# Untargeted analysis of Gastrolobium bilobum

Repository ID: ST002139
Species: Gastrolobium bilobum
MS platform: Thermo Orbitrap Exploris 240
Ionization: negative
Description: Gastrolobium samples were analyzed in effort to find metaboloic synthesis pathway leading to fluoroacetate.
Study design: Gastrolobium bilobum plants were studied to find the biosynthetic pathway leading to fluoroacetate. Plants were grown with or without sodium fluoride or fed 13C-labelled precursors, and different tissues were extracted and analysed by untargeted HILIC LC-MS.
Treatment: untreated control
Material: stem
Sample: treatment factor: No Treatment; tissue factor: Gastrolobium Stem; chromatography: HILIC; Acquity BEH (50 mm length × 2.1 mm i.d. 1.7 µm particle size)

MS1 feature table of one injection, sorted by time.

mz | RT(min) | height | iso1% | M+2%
174.017 | 1.07 | 1.7e5 | - | -
115.004 | 1.07 | 1.4e5 | - | -
382.063 | 1.07 | 2.5e5 | - | -
339.104 | 1.07 | 1.6e5 | - | -
336.999 | 1.07 | 5.5e5 | 13 | -
127.004 | 1.08 | 8.6e4 | - | -
203.074 | 1.08 | 4.6e4 | - | -
364.052 | 1.08 | 4.3e5 | - | -
351.057 | 1.08 | 1.4e5 | - | -
266.089 | 1.08 | 1.1e5 | - | -
163.025 | 1.08 | 8.9e4 | - | -
73.029 | 1.08 | 2.0e5 | - | -
375.016 | 1.08 | 1.4e5 | - | -
275.041 | 1.08 | 9.6e4 | - | -
337.078 | 1.08 | 9.1e4 | - | -
145.014 | 1.08 | 5.2e5 | - | -
357.005 | 1.08 | 2.8e5 | - | -
536.985 | 1.08 | 7.2e4 | - | -
190.036 | 1.09 | 3.5e5 | - | -
322.114 | 1.09 | 2.0e5 | - | -
195.101 | 1.09 | 4.7e4 | - | -
236.041 | 1.09 | 2.2e5 | - | -
120.032 | 1.09 | 1.9e5 | - | -
134.047 | 1.09 | 6.7e4 | - | -
496.203 | 1.09 | 5.2e4 | - | -
177.040 | 1.09 | 5.1e5 | - | -
296.981 | 1.09 | 2.0e5 | - | -
159.030 | 1.09 | 2.0e5 | - | -
492.314 | 1.10 | 1.1e5 | - | -
319.067 | 1.10 | 6.0e4 | - | -
184.075 | 1.10 | 9.0e4 | - | -
267.072 | 1.10 | 4.9e4 | - | -
262.091 | 1.10 | 4.8e4 | - | -
211.094 | 1.11 | 1.7e5 | - | -
149.046 | 1.11 | 1.6e5 | - | -
102.020 | 1.11 | 1.2e5 | - | -
224.049 | 1.11 | 9.3e4 | - | -
346.979 | 1.11 | 6.4e4 | - | -
87.009 | 1.11 | 6.0e4 | - | -
263.041 | 1.11 | 3.1e5 | - | -
